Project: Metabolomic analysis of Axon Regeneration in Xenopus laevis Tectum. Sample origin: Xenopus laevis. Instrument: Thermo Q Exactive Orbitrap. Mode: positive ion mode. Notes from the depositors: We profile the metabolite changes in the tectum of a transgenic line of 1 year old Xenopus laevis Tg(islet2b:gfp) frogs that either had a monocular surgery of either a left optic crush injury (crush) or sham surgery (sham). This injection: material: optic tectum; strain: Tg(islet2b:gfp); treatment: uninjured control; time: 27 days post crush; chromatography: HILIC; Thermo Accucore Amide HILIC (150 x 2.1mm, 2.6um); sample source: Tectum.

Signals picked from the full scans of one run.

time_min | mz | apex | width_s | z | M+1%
0.64 | 215.1248 | 2.8e5 | 4 | - | -
0.64 | 449.2857 | 2.8e5 | 4 | - | -
0.64 | 708.4864 | 2.8e5 | 4 | 1 | 33
0.64 | 437.2343 | 2.8e5 | 4 | - | -
0.64 | 641.3640 | 2.8e5 | 4 | - | -
0.64 | 675.3249 | 2.7e5 | 4 | - | -
0.64 | 509.2860 | 2.7e5 | 4 | - | -
0.64 | 342.3355 | 2.6e5 | 5 | - | -
0.64 | 543.2469 | 2.6e5 | 4 | - | -
0.64 | 497.2338 | 2.6e5 | 4 | - | -
0.64 | 742.4483 | 2.6e5 | 4 | 1 | 36
0.64 | 516.3876 | 2.6e5 | 4 | 1 | 44
0.64 | 308.2420 | 2.5e5 | 4 | - | -
0.64 | 550.3486 | 2.5e5 | 5 | - | -
0.64 | 285.3270 | 2.5e5 | 4 | - | -
0.64 | 296.2421 | 2.4e5 | 4 | - | -
0.64 | 100.1123 | 2.4e5 | 4 | - | -
0.64 | 71.0820 | 2.4e5 | 4 | - | -
0.64 | 302.2832 | 2.4e5 | 4 | - | -
0.64 | 182.1898 | 2.3e5 | 4 | - | -
0.64 | 280.2988 | 2.3e5 | 4 | - | -
0.64 | 172.1691 | 2.3e5 | 5 | - | -
0.64 | 165.1382 | 2.2e5 | 4 | - | -
0.64 | 453.2078 | 2.2e5 | 4 | - | -
0.64 | 277.1039 | 2.2e5 | 5 | - | -
0.64 | 258.2783 | 2.2e5 | 4 | - | -
0.64 | 428.3355 | 2.2e5 | 4 | - | -
0.64 | 462.2961 | 2.2e5 | 4 | - | -
0.64 | 374.3403 | 2.1e5 | 4 | - | -
0.64 | 331.2078 | 2.1e5 | 4 | - | -
0.64 | 313.3201 | 2.1e5 | 4 | - | -
0.64 | 121.0161 | 2.1e5 | 4 | - | -
0.64 | 366.2908 | 2.0e5 | 4 | - | -
0.64 | 685.3898 | 2.0e5 | 5 | - | -
0.64 | 368.4236 | 2.0e5 | 4 | - | -
0.64 | 571.2986 | 2.0e5 | 4 | - | -
0.64 | 336.2731 | 1.9e5 | 4 | - | -
0.64 | 146.9799 | 1.9e5 | 4 | - | -
0.64 | 405.2595 | 1.9e5 | 4 | - | -
0.64 | 400.3042 | 1.9e5 | 4 | - | -
0.64 | 195.1221 | 1.8e5 | 4 | - | -
0.64 | 434.2652 | 1.8e5 | 4 | - | -
0.64 | 158.1535 | 1.8e5 | 4 | - | -
0.64 | 111.0917 | 1.7e5 | 4 | - | -
0.64 | 254.2832 | 1.7e5 | 4 | - | -
0.64 | 84.0641 | 1.7e5 | 5 | - | -
0.64 | 299.3047 | 1.7e5 | 4 | - | -
0.64 | 186.1847 | 1.7e5 | 5 | - | -
0.64 | 101.1075 | 1.7e5 | 3 | - | -
0.64 | 280.1898 | 1.6e5 | 5 | - | -
0.64 | 144.1378 | 1.6e5 | 6 | - | -
0.64 | 108.0808 | 1.6e5 | 5 | - | -
0.64 | 564.3568 | 1.6e5 | 4 | - | -
0.64 | 150.1273 | 1.5e5 | 5 | - | -
0.64 | 615.3245 | 1.5e5 | 4 | - | -
0.64 | 659.3503 | 1.5e5 | 4 | - | -
0.64 | 141.1382 | 1.5e5 | 4 | - | -
0.64 | 155.1440 | 1.5e5 | 4 | - | -
0.64 | 285.2891 | 1.5e5 | 4 | - | -
0.64 | 119.1178 | 1.5e5 | 4 | - | -
0.64 | 82.0529 | 1.5e5 | 7 | - | -
0.64 | 255.1557 | 1.5e5 | 5 | - | -
0.64 | 495.0887 | 1.4e5 | 4 | - | -
0.64 | 122.0963 | 1.4e5 | 5 | - | -
0.64 | 371.0909 | 1.4e5 | 4 | - | -
0.64 | 183.1487 | 1.4e5 | 4 | - | -
0.64 | 251.1844 | 1.4e5 | 4 | - | -
0.64 | 91.0543 | 1.4e5 | 4 | - | -
0.64 | 214.2158 | 1.4e5 | 4 | - | -
0.64 | 114.1277 | 1.4e5 | 4 | - | -
0.74 | 444.3305 | 1.4e6 | 4 | 1 | 27
0.74 | 75.1003 | 1.4e6 | 4 | - | -
0.74 | 493.3120 | 1.4e6 | 4 | 1 | 24
0.74 | 215.1248 | 1.3e6 | 4 | - | -
0.74 | 314.3043 | 1.3e6 | 4 | 1 | 21
0.74 | 277.1040 | 1.3e6 | 4 | - | -
0.74 | 453.2081 | 1.3e6 | 4 | 1 | 17
0.74 | 393.2081 | 1.3e6 | 4 | 1 | 18
0.74 | 132.0029 | 1.3e6 | 4 | - | -
0.74 | 146.9799 | 1.2e6 | 4 | - | -
0.74 | 69.0453 | 1.2e6 | 4 | - | -
0.74 | 543.2468 | 1.2e6 | 4 | 1 | 33
0.74 | 208.1174 | 1.2e6 | 4 | - | -
0.74 | 313.1974 | 1.2e6 | 4 | - | -
0.74 | 130.1588 | 1.2e6 | 4 | - | -
0.74 | 664.4608 | 1.2e6 | 4 | 1 | 36
0.74 | 330.3144 | 1.1e6 | 4 | - | -
0.74 | 509.2859 | 1.1e6 | 4 | 1 | 31
0.74 | 196.2054 | 1.1e6 | 4 | 1 | 13
0.74 | 119.1178 | 1.1e6 | 4 | - | -
0.74 | 675.3252 | 1.1e6 | 4 | 1 | 36
0.74 | 205.0788 | 1.1e6 | 4 | - | -
0.74 | 478.2914 | 1.1e6 | 4 | 1 | 30
0.74 | 685.3904 | 1.1e6 | 4 | - | -
0.74 | 342.3356 | 1.1e6 | 4 | - | -
0.74 | 348.3249 | 1.0e6 | 4 | 1 | 23
0.74 | 527.2730 | 1.0e6 | 4 | 1 | 34
0.74 | 449.2857 | 1.0e6 | 4 | - | -
0.74 | 483.2468 | 1.0e6 | 4 | 1 | 28
0.74 | 698.4219 | 1.0e6 | 4 | 1 | 35
0.74 | 111.0917 | 1.0e6 | 4 | - | -
0.74 | 520.3311 | 1.0e6 | 4 | 1 | 26
0.74 | 233.0779 | 9.9e5 | 4 | - | -
0.74 | 302.2833 | 9.9e5 | 4 | - | -
0.74 | 280.2990 | 9.8e5 | 5 | - | -
0.74 | 172.1691 | 9.8e5 | 4 | - | -
0.74 | 158.1535 | 9.6e5 | 4 | - | -
0.74 | 195.1222 | 9.4e5 | 4 | - | -
0.74 | 285.3271 | 9.4e5 | 4 | - | -
0.74 | 368.4239 | 9.1e5 | 4 | 1 | 28
0.74 | 183.1487 | 9.0e5 | 5 | - | -
0.74 | 228.2315 | 8.9e5 | 4 | - | -
0.74 | 81.0452 | 8.9e5 | 4 | - | -
0.74 | 212.1486 | 8.8e5 | 4 | - | -
0.74 | 308.2421 | 8.7e5 | 4 | 1 | 5
0.74 | 242.2834 | 8.6e5 | 4 | 1 | 24
0.74 | 141.1382 | 8.6e5 | 4 | - | -
0.74 | 497.2342 | 8.3e5 | 4 | - | -
0.74 | 123.0790 | 8.2e5 | 4 | - | -
0.74 | 708.4868 | 8.1e5 | 4 | 1 | 48
0.74 | 437.2344 | 8.1e5 | 4 | 1 | 21
0.74 | 338.2597 | 7.9e5 | 4 | - | -
0.74 | 240.1798 | 7.8e5 | 4 | - | -
0.74 | 144.1379 | 7.7e5 | 4 | - | -
0.74 | 537.3379 | 7.6e5 | 4 | 1 | 46
0.74 | 331.2079 | 7.6e5 | 4 | - | -
0.74 | 719.3511 | 7.6e5 | 4 | 1 | 31
0.74 | 165.1382 | 7.6e5 | 4 | - | -
0.74 | 371.0911 | 7.5e5 | 5 | - | -
0.74 | 313.3202 | 7.5e5 | 4 | - | -
0.74 | 255.1558 | 7.3e5 | 4 | - | -
0.74 | 258.2783 | 7.2e5 | 4 | - | -
0.74 | 114.1277 | 7.1e5 | 4 | - | -
0.74 | 499.2206 | 7.1e5 | 4 | - | -
0.74 | 366.2910 | 7.0e5 | 4 | 1 | 27
0.74 | 87.0920 | 7.0e5 | 4 | - | -
0.74 | 270.3145 | 7.0e5 | 4 | - | -
0.74 | 272.2939 | 6.8e5 | 4 | - | -
0.74 | 182.1898 | 6.8e5 | 4 | - | -
0.74 | 372.2579 | 6.7e5 | 4 | - | -
0.74 | 571.2988 | 6.7e5 | 4 | 1 | 33
0.74 | 186.1847 | 6.6e5 | 4 | - | -
0.74 | 173.0780 | 6.5e5 | 4 | - | -
0.74 | 95.0606 | 6.5e5 | 4 | - | -
0.74 | 472.3617 | 6.5e5 | 4 | 1 | 28
0.74 | 200.2003 | 6.4e5 | 4 | - | -
0.74 | 91.0544 | 6.3e5 | 4 | - | -
0.74 | 428.3357 | 6.2e5 | 4 | - | -
0.74 | 312.3614 | 6.2e5 | 4 | - | -
0.74 | 160.1328 | 6.2e5 | 8 | - | -
0.74 | 127.1228 | 6.2e5 | 4 | - | -
0.74 | 541.2604 | 6.1e5 | 4 | - | -
0.74 | 405.2597 | 6.1e5 | 4 | - | -
0.74 | 374.3403 | 6.1e5 | 4 | - | -
0.74 | 129.1384 | 6.0e5 | 4 | - | -
0.74 | 564.3571 | 6.0e5 | 4 | - | -
0.74 | 100.1123 | 5.9e5 | 4 | - | -
0.74 | 214.2159 | 5.9e5 | 5 | - | -
0.74 | 742.4479 | 5.9e5 | 4 | 1 | 49
0.74 | 786.4745 | 5.8e5 | 4 | 1 | 31
0.74 | 181.1330 | 5.7e5 | 5 | - | -
0.74 | 254.2834 | 5.6e5 | 5 | - | -
0.74 | 581.3642 | 5.6e5 | 4 | 1 | 35
0.74 | 506.3227 | 5.5e5 | 4 | - | -
0.74 | 516.3878 | 5.5e5 | 4 | 1 | 30
0.74 | 481.2602 | 5.5e5 | 4 | - | -
0.74 | 465.2597 | 5.4e5 | 4 | - | -
0.74 | 729.4160 | 5.3e5 | 5 | - | -
0.74 | 156.0417 | 5.2e5 | 4 | - | -
0.74 | 117.1022 | 5.2e5 | 5 | - | -
0.74 | 387.0860 | 5.2e5 | 5 | - | -
0.74 | 285.2893 | 5.1e5 | 4 | - | -
0.74 | 294.2783 | 5.0e5 | 4 | - | -
0.74 | 439.2209 | 5.0e5 | 4 | - | -
0.74 | 462.2965 | 5.0e5 | 4 | - | -
0.74 | 122.0963 | 5.0e5 | 4 | - | -
0.74 | 121.9743 | 5.0e5 | 5 | - | -
0.74 | 242.2470 | 5.0e5 | 7 | - | -
0.74 | 121.0161 | 4.9e5 | 5 | - | -
0.74 | 296.2423 | 4.9e5 | 4 | - | -
0.74 | 299.3051 | 4.8e5 | 5 | - | -
0.74 | 400.3044 | 4.8e5 | 4 | - | -
0.74 | 81.9882 | 4.8e5 | 4 | - | -
0.74 | 239.1481 | 4.8e5 | 5 | - | -
0.74 | 71.0820 | 4.8e5 | 4 | - | -
0.74 | 116.1434 | 4.7e5 | 8 | - | -
0.74 | 425.2859 | 4.6e5 | 4 | - | -
0.74 | 328.3199 | 4.5e5 | 8 | - | -
0.74 | 251.1845 | 4.4e5 | 4 | - | -
0.74 | 150.1274 | 4.4e5 | 4 | - | -
0.74 | 90.9769 | 4.2e5 | 4 | - | -
0.74 | 625.3901 | 4.2e5 | 4 | - | -
0.74 | 240.9663 | 4.2e5 | 7 | - | -
0.74 | 434.2652 | 4.2e5 | 4 | - | -
0.74 | 416.2838 | 4.1e5 | 4 | - | -
0.74 | 268.2109 | 4.1e5 | 4 | - | -
0.74 | 136.1117 | 4.0e5 | 5 | - | -
0.74 | 226.9508 | 3.9e5 | 7 | - | -
0.74 | 289.1401 | 3.9e5 | 7 | - | -
0.74 | 140.0678 | 3.9e5 | 5 | - | -
0.74 | 188.1640 | 3.8e5 | 9 | - | -
0.74 | 763.3772 | 3.8e5 | 6 | - | -
0.74 | 250.2006 | 3.7e5 | 5 | - | -
0.74 | 507.3265 | 3.6e5 | 4 | - | -
0.74 | 708.5093 | 3.6e5 | 4 | 1 | 54
0.74 | 108.0808 | 3.6e5 | 4 | - | -
0.74 | 615.3252 | 3.6e5 | 4 | - | -
0.74 | 193.1808 | 3.6e5 | 8 | - | -
0.74 | 155.1538 | 3.5e5 | 4 | - | -
0.74 | 169.1695 | 3.5e5 | 4 | - | -
0.74 | 82.0530 | 3.5e5 | 6 | - | -
0.74 | 271.2735 | 3.5e5 | 4 | - | -
0.74 | 659.3510 | 3.5e5 | 4 | - | -
0.74 | 148.0964 | 3.5e5 | 6 | - | -
0.74 | 169.1330 | 3.4e5 | 5 | - | -
0.74 | 115.1229 | 3.3e5 | 4 | - | -
0.74 | 525.2867 | 3.3e5 | 4 | - | -
0.74 | 495.0889 | 3.3e5 | 5 | - | -
0.74 | 222.1694 | 3.3e5 | 4 | - | -
0.74 | 101.1075 | 3.2e5 | 4 | - | -
0.74 | 336.2734 | 3.1e5 | 4 | - | -
0.74 | 391.1925 | 3.1e5 | 8 | - | -
0.74 | 405.0521 | 3.0e5 | 6 | - | -
0.74 | 604.4400 | 3.0e5 | 5 | - | -
0.74 | 120.0807 | 2.9e5 | 4 | - | -
0.74 | 270.2421 | 2.9e5 | 7 | - | -
0.74 | 174.1484 | 2.9e5 | 8 | - | -
0.74 | 141.1019 | 2.8e5 | 6 | - | -
0.74 | 389.2495 | 2.8e5 | 5 | - | -
0.74 | 550.3486 | 2.8e5 | 4 | - | -
0.74 | 560.4141 | 2.8e5 | 4 | - | -
0.74 | 449.3471 | 2.7e5 | 5 | - | -
0.74 | 94.0654 | 2.7e5 | 5 | - | -
0.74 | 130.1224 | 2.7e5 | 9 | - | -
0.74 | 347.1663 | 2.7e5 | 6 | - | -
0.74 | 319.1141 | 2.6e5 | 9 | - | -
0.74 | 97.0762 | 2.5e5 | 5 | - | -
0.74 | 669.4157 | 2.4e5 | 4 | - | -
0.74 | 97.0399 | 2.4e5 | 9 | - | -
0.74 | 736.5397 | 2.4e5 | 4 | - | -
0.74 | 482.4035 | 2.3e5 | 4 | - | -
0.74 | 104.1046 | 2.3e5 | 7 | - | -
0.74 | 796.5384 | 2.3e5 | 6 | - | -
0.74 | 276.2678 | 2.3e5 | 4 | - | -
0.74 | 594.3743 | 2.2e5 | 5 | - | -
0.74 | 280.1899 | 2.2e5 | 4 | - | -
0.74 | 460.3100 | 2.2e5 | 4 | - | -
0.74 | 342.2110 | 2.2e5 | 5 | - | -
0.74 | 455.1946 | 2.2e5 | 5 | - | -
0.74 | 752.5128 | 2.2e5 | 4 | - | -
0.74 | 195.1851 | 2.2e5 | 5 | - | -
0.74 | 608.3828 | 2.1e5 | 4 | - | -
0.74 | 438.3771 | 2.1e5 | 4 | - | -
0.74 | 244.2264 | 2.1e5 | 8 | - | -
0.74 | 376.3561 | 2.0e5 | 5 | - | -
0.74 | 753.5162 | 2.0e5 | 4 | - | -
0.74 | 703.3767 | 2.0e5 | 6 | - | -
0.74 | 464.2936 | 2.0e5 | 8 | - | -
0.74 | 134.0961 | 2.0e5 | 8 | - | -
0.74 | 350.1658 | 2.0e5 | 4 | - | -
0.74 | 569.3123 | 1.9e5 | 4 | - | -
0.74 | 206.1017 | 1.8e5 | 8 | - | -
0.74 | 283.1742 | 1.8e5 | 5 | - | -
0.74 | 436.2623 | 1.8e5 | 8 | - | -
0.74 | 155.1175 | 1.8e5 | 9 | - | -
0.74 | 830.4993 | 1.8e5 | 5 | - | -
0.74 | 181.1693 | 1.7e5 | 4 | - | -
0.74 | 512.4141 | 1.7e5 | 5 | - | -
0.74 | 87.7068 | 1.6e5 | 4 | - | -
0.74 | 546.3981 | 1.6e5 | 6 | - | -
0.74 | 508.3196 | 1.5e5 | 4 | - | -
0.74 | 106.0864 | 1.5e5 | 4 | - | -
0.74 | 590.4242 | 1.5e5 | 4 | - | -
0.74 | 422.3191 | 1.5e5 | 4 | - | -
0.74 | 354.2837 | 1.5e5 | 6 | - | -
0.74 | 106.0652 | 1.4e5 | 5 | - | -
0.81 | 146.1171 | 1.3e6 | 4 | 1 | 7
0.81 | 79.9901 | 1.2e6 | 5 | - | -
0.81 | 105.1104 | 1.0e6 | 4 | - | -
0.81 | 113.1073 | 9.8e5 | 5 | 1 | 8
0.81 | 282.3145 | 8.4e5 | 4 | 1 | 18
0.81 | 217.1040 | 5.1e5 | 5 | - | -
0.81 | 261.1299 | 4.0e5 | 5 | 1 | 10
0.81 | 118.0862 | 3.9e5 | 4 | - | -
0.81 | 273.1662 | 3.6e5 | 5 | - | -
0.81 | 153.1382 | 3.3e5 | 5 | - | -
0.81 | 87.1001 | 3.0e5 | 3 | - | -
0.81 | 118.1225 | 2.8e5 | 4 | - | -
0.81 | 144.9817 | 2.6e5 | 3 | - | -
0.81 | 132.1016 | 2.6e5 | 4 | - | -
0.81 | 69.0453 | 2.5e5 | 4 | - | -
0.81 | 365.1559 | 2.3e5 | 4 | - | -
0.81 | 95.0606 | 2.1e5 | 4 | - | -
0.81 | 132.0029 | 2.0e5 | 5 | - | -
0.81 | 312.2885 | 2.0e5 | 4 | - | -
0.81 | 553.3116 | 2.0e5 | 4 | - | -
0.81 | 321.1298 | 1.8e5 | 5 | - | -
0.81 | 81.0451 | 1.8e5 | 5 | - | -
0.81 | 116.1069 | 1.7e5 | 4 | - | -
0.81 | 203.1748 | 1.7e5 | 5 | - | -
0.81 | 409.1819 | 1.6e5 | 4 | - | -
0.81 | 103.0948 | 1.5e5 | 3 | - | -
0.81 | 270.2781 | 1.5e5 | 5 | - | -
0.81 | 277.1039 | 1.5e5 | 5 | - | -
0.81 | 119.1178 | 1.5e5 | 4 | - | -
0.81 | 641.3637 | 1.5e5 | 4 | - | -
0.81 | 587.2725 | 1.4e5 | 5 | - | -
0.81 | 215.1247 | 1.3e5 | 5 | - | -
0.81 | 509.2857 | 1.3e5 | 4 | - | -
0.83 | 279.0923 | 1.0e6 | 5 | 1 | 19
0.83 | 205.0787 | 9.6e5 | 4 | 1 | 15
0.83 | 300.3250 | 8.5e5 | 5 | 1 | 22
0.83 | 421.3156 | 7.4e5 | 4 | 1 | 22
0.83 | 333.3332 | 6.5e5 | 5 | - | -
0.83 | 263.0879 | 4.2e5 | 5 | - | -
0.83 | 286.3367 | 3.8e5 | 5 | - | -
0.83 | 393.2844 | 3.6e5 | 4 | - | -
0.83 | 324.1499 | 2.9e5 | 4 | 1 | 28
0.83 | 449.3469 | 2.5e5 | 4 | 1 | 23
0.83 | 296.2937 | 2.3e5 | 4 | - | -
0.83 | 460.2676 | 2.3e5 | 4 | 1 | 24
0.83 | 708.5090 | 2.2e5 | 4 | 1 | 35
0.83 | 708.4866 | 1.9e5 | 4 | - | -
0.83 | 337.1451 | 1.9e5 | 4 | - | -
0.83 | 87.0920 | 1.7e5 | 4 | - | -
0.83 | 318.2780 | 1.6e5 | 5 | - | -
0.83 | 631.2985 | 1.6e5 | 4 | - | -
0.83 | 597.3378 | 1.4e5 | 4 | - | -
0.83 | 314.3041 | 1.3e5 | 4 | - | -
1.02 | 87.0920 | 9.5e5 | 4 | - | -
1.02 | 95.0606 | 6.7e5 | 5 | - | -
1.02 | 121.0161 | 6.3e5 | 4 | - | -
1.02 | 675.3246 | 5.1e5 | 5 | 1 | 33
1.02 | 81.0451 | 4.6e5 | 5 | - | -
1.02 | 123.0789 | 3.5e5 | 5 | - | -
1.02 | 81.9882 | 3.3e5 | 5 | - | -
1.02 | 69.0453 | 3.2e5 | 5 | - | -
1.02 | 497.2340 | 2.8e5 | 5 | - | -
1.02 | 462.2963 | 1.5e5 | 5 | - | -
1.02 | 773.4419 | 1.5e5 | 4 | - | -
1.02 | 94.0654 | 1.4e5 | 5 | - | -
1.04 | 620.4347 | 1.4e6 | 4 | 1 | 41
1.04 | 654.3955 | 1.4e6 | 4 | 1 | 26
1.04 | 153.1382 | 1.3e6 | 4 | 1 | 12
1.04 | 349.1820 | 1.3e6 | 4 | 1 | 12
1.04 | 346.3091 | 1.2e6 | 4 | 1 | 26
1.04 | 522.3174 | 1.1e6 | 4 | 1 | 24
1.04 | 144.9817 | 1.1e6 | 4 | - | -
1.04 | 337.1452 | 1.1e6 | 4 | 1 | 19
1.04 | 132.0029 | 1.0e6 | 4 | - | -
1.04 | 180.0584 | 1.0e6 | 4 | - | -
1.04 | 277.1131 | 9.9e5 | 4 | 1 | 18
1.04 | 228.2679 | 9.8e5 | 4 | 1 | 16
1.04 | 460.2676 | 9.5e5 | 4 | 1 | 32
1.04 | 664.4608 | 9.4e5 | 4 | 1 | 31
1.04 | 118.1226 | 9.3e5 | 4 | - | -
1.04 | 195.1222 | 9.0e5 | 4 | - | -
1.04 | 352.1811 | 8.9e5 | 4 | 1 | 23
1.04 | 698.4218 | 8.7e5 | 4 | 1 | 36
1.04 | 365.1560 | 8.7e5 | 4 | 1 | 14
1.04 | 493.3118 | 8.5e5 | 4 | 1 | 21
1.04 | 173.1068 | 8.4e5 | 4 | - | -
1.04 | 296.2937 | 8.2e5 | 4 | 1 | 19
1.04 | 318.2781 | 8.2e5 | 4 | 1 | 20
1.04 | 444.3302 | 8.1e5 | 4 | 1 | 32
1.04 | 132.1016 | 7.9e5 | 4 | - | -
1.04 | 476.3049 | 7.9e5 | 4 | 1 | 19
1.04 | 478.2913 | 7.8e5 | 4 | 1 | 28
1.04 | 268.2109 | 7.8e5 | 4 | - | -
1.04 | 393.2080 | 7.6e5 | 4 | 1 | 24
1.04 | 215.1248 | 7.6e5 | 4 | - | -
1.04 | 321.1298 | 7.5e5 | 4 | 1 | 17
1.04 | 314.3041 | 7.4e5 | 4 | 1 | 19
1.04 | 312.2885 | 7.2e5 | 4 | 1 | 18
1.04 | 212.1486 | 7.1e5 | 4 | - | -
1.04 | 208.1173 | 7.0e5 | 4 | - | -
1.04 | 708.4866 | 6.9e5 | 4 | 1 | 42
1.04 | 326.3769 | 6.9e5 | 4 | 1 | 28
1.04 | 277.1039 | 6.8e5 | 4 | - | -
1.04 | 409.1819 | 6.7e5 | 4 | 1 | 18
1.04 | 597.3377 | 6.7e5 | 4 | 1 | 30
1.04 | 527.2728 | 6.3e5 | 4 | 1 | 29
1.04 | 141.1382 | 6.3e5 | 4 | - | -
1.04 | 196.2054 | 6.2e5 | 4 | - | -
1.04 | 453.1658 | 6.1e5 | 4 | - | -
1.04 | 240.1797 | 6.1e5 | 4 | - | -
1.04 | 233.0778 | 6.0e5 | 4 | - | -
1.04 | 553.3117 | 6.0e5 | 4 | 1 | 34
1.04 | 483.1638 | 6.0e5 | 4 | 1 | 36
1.04 | 587.2727 | 6.0e5 | 4 | 1 | 35
1.04 | 270.2782 | 5.9e5 | 4 | - | -
1.04 | 251.1845 | 5.9e5 | 4 | - | -
1.04 | 182.1899 | 5.7e5 | 4 | - | -
1.04 | 111.0917 | 5.6e5 | 4 | - | -
1.04 | 482.4035 | 5.5e5 | 4 | 1 | 27
1.04 | 116.1069 | 5.5e5 | 4 | - | -
1.04 | 146.9799 | 5.5e5 | 4 | - | -
1.04 | 126.0911 | 5.4e5 | 4 | - | -
1.04 | 631.2987 | 5.2e5 | 4 | 1 | 37
1.04 | 449.2857 | 5.1e5 | 4 | 1 | 23
